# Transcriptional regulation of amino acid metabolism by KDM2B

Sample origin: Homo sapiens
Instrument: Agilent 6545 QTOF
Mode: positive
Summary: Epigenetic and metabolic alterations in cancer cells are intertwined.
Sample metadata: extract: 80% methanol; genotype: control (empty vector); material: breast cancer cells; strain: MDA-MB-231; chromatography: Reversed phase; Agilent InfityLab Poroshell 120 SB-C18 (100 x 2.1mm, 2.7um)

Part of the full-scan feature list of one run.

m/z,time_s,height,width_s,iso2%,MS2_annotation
308.217,66,1.1e7,4,-,C13H30N3O5+
278.922,66,1.0e7,3,-,
120.966,66,4.0e6,3,-,
210.935,66,3.9e6,3,-,
330.894,66,3.4e6,2,-,
248.891,66,2.6e6,3,-,
89.108,66,2.4e6,8,-,
286.906,66,2.1e6,2,-,
164.930,67,6.2e7,3,-,
142.948,67,5.7e7,3,-,
216.922,67,3.2e7,3,32,
222.888,67,1.3e7,3,-,
290.875,67,9.6e6,3,-,
262.906,67,7.9e6,3,-,
268.893,67,7.3e6,3,-,
180.904,67,7.0e6,4,-,
348.834,67,4.3e6,2,-,
224.885,67,4.0e6,3,-,
276.878,67,3.8e6,2,-,
320.865,67,3.7e6,2,-,
292.872,67,3.0e6,3,-,
344.866,67,2.9e6,3,-,
408.791,67,2.4e6,2,-,
406.793,67,2.4e6,2,-,
84.081,67,1.9e6,7,-,
306.849,67,1.8e6,2,-,
430.696,70,4.6e6,4,-,
270.797,70,4.6e6,4,-,
112.896,70,4.0e6,3,-,
330.752,70,3.5e6,4,-,
214.836,70,3.1e6,4,-,
388.711,70,2.6e6,4,-,
514.678,70,2.2e6,6,-,
446.669,70,1.8e6,4,-,
154.880,70,1.8e6,5,-,
80.948,71,6.4e7,4,-,
206.055,71,5.8e7,3,-,
216.922,71,3.0e7,3,35,
82.945,71,2.8e7,4,-,
206.893,71,2.8e7,3,-,
256.820,71,2.6e7,4,-,
138.906,71,2.5e7,4,-,
90.977,71,2.4e7,3,-,
254.823,71,1.9e7,4,-,
96.922,71,1.9e7,4,-,
208.890,71,1.8e7,3,19,
266.849,71,1.6e7,3,-,
140.903,71,1.6e7,5,-,
264.852,71,1.6e7,3,-,
196.865,71,1.4e7,4,-,
198.862,71,1.4e7,4,-,
258.817,71,1.2e7,3,-,
324.808,71,1.2e7,3,-,
314.779,71,1.1e7,4,-,
280.847,71,8.9e6,5,-,
382.766,71,8.8e6,3,-,
148.935,71,8.6e6,3,-,
322.810,71,8.5e6,3,-,
158.964,71,7.7e6,2,-,
372.738,71,7.7e6,4,-,
316.776,71,7.1e6,3,-,
272.794,71,6.9e6,4,-,
312.782,71,6.7e6,4,-,
274.880,71,6.6e6,5,-,
282.844,71,5.8e6,5,-,
98.919,71,5.7e6,3,-,
326.804,71,5.6e6,3,-,
384.763,71,5.6e6,3,-,
374.734,71,5.5e6,4,-,
334.836,71,5.4e6,2,-,
332.839,71,5.4e6,2,-,
440.724,71,5.3e6,3,-,
392.795,71,5.1e6,2,-,
380.769,71,5.0e6,3,-,
232.896,71,4.6e6,3,-,
200.859,71,4.5e6,3,-,
338.805,71,4.4e6,4,-,
432.693,71,4.3e6,4,-,
442.723,71,4.1e6,3,-,
276.877,71,4.1e6,2,-,
450.753,71,3.9e6,2,-,
340.802,71,3.9e6,5,-,
390.798,71,3.8e6,3,-,
456.719,71,3.7e6,4,-,
398.760,71,3.4e6,4,-,
222.028,71,3.3e6,3,-,
498.684,71,3.1e6,3,-,
438.727,71,3.1e6,3,-,
226.951,71,2.9e6,2,-,
500.681,71,2.9e6,3,-,
150.932,71,2.8e6,3,-,
290.875,71,2.5e6,3,-,
212.838,71,2.5e6,5,-,
508.712,71,2.4e6,2,-,
396.764,71,2.4e6,4,-,
488.654,71,2.4e6,4,-,
452.750,71,2.3e6,2,-,
394.791,71,2.2e6,2,-,
428.699,71,2.2e6,4,-,
454.723,71,2.2e6,4,-,
458.716,71,2.1e6,4,-,
556.642,71,2.1e6,3,-,
296.820,71,2.1e6,4,-,
558.640,71,2.1e6,3,-,
238.862,71,2.0e6,5,-,
328.756,71,1.9e6,4,-,
510.709,71,1.8e6,4,-,
444.719,71,1.8e6,3,-,
566.672,71,1.7e6,2,-,
568.668,71,1.7e6,2,-,
502.677,71,1.7e6,3,-,
356.776,71,1.7e6,4,-,
616.598,71,1.6e6,3,-,
234.893,71,1.6e6,3,-,
280.092,72,1.6e7,5,-,
219.026,72,1.3e7,4,9,
112.037,72,4.1e6,3,-,
370.741,72,4.0e6,5,-,
264.013,72,3.9e6,4,-,
490.652,72,2.7e6,5,-,
285.995,72,2.2e6,4,-,
157.170,72,1.9e6,3,-,
175.119,72,1.2e7,3,-,Arginine; C6H14N4O2 [M+H]+
191.040,72,1.1e7,5,-,
271.964,72,7.3e6,3,-,
260.862,72,5.0e6,5,-,
318.820,72,5.0e6,5,-,
376.778,72,3.1e6,5,-,
156.076,72,2.9e6,2,-,
248.998,72,2.6e6,4,-,
329.922,72,2.3e6,4,-,
436.734,72,1.6e6,4,-,
331.919,72,1.6e6,3,-,
184.073,73,1.4e8,3,-,C5H15NO4P+
104.107,73,1.1e8,3,-,
203.052,73,8.7e7,6,-,
147.076,73,8.4e7,3,-,
258.110,73,5.8e7,3,1,C8H21NO6P+
130.050,73,4.3e7,5,-,
169.058,73,2.8e7,4,-,C5H10N2O3 [M+Na]+
90.055,73,1.0e7,5,-,
188.175,73,7.4e6,4,-,N1-Acetylspermidine; C9H21N3O [M+H]+
143.988,73,7.1e6,4,-,
214.006,73,6.2e6,4,-,
249.982,73,5.5e6,4,-,
142.047,73,5.1e6,5,-,
261.011,73,4.5e6,5,36,
320.864,73,3.6e6,7,-,
383.115,73,3.5e6,5,-,
164.029,73,3.2e6,4,-,
218.186,73,3.1e6,4,-,
318.969,73,3.0e6,4,68,
391.922,73,2.4e6,3,-,
145.985,73,2.2e6,3,-,
342.847,73,2.2e6,3,-,
310.998,73,2.0e6,3,-,
251.979,73,1.8e6,4,-,
207.998,73,1.7e6,6,-,
376.928,73,1.7e6,3,-,
120.966,74,2.4e7,7,-,
192.024,74,2.2e7,5,-,
120.066,74,1.6e7,5,-,
311.982,74,8.6e6,5,-,
333.964,74,5.4e6,5,-,
126.022,74,3.6e6,4,-,C2H7NO3S [M+H]+
152.031,74,3.0e6,6,-,
453.923,74,2.1e6,5,-,
140.037,74,1.9e6,5,-,
380.970,74,1.8e6,6,-,
326.013,74,1.7e6,5,-,
304.031,74,1.7e6,4,-,
137.071,74,1.6e8,4,-,
148.060,74,1.3e8,5,1,
98.984,74,1.1e8,5,-,
162.112,74,6.4e7,4,-,C7H16NO3+
170.042,74,4.9e7,5,1,
262.906,74,1.1e7,6,-,
290.000,74,8.4e6,5,-,
84.045,74,8.0e6,6,-,
102.055,74,6.8e6,6,-,
431.942,74,2.4e6,5,-,
186.016,74,1.7e6,5,-,
118.086,75,1.9e7,5,-,
323.011,75,6.8e6,5,-,
240.924,75,4.3e6,6,-,
409.959,75,3.6e6,4,-,
382.865,75,3.4e6,5,-,
387.977,75,2.1e6,3,-,
278.880,75,1.7e6,6,-,
360.883,75,1.6e6,5,-,
114.066,76,2.2e7,3,-,
198.097,76,5.2e6,7,-,
309.129,76,4.4e6,6,-,C11H21N2O8+
265.111,76,1.9e7,10,5,C12H17N4OS+
127.039,76,2.3e6,27,-,
122.071,76,1.9e6,9,-,
129.066,77,4.8e6,5,-,
132.077,78,2.2e8,4,-,C4H10N3O2+
146.117,78,1.4e7,4,-,
145.049,78,5.7e6,26,-,C6H9O4+
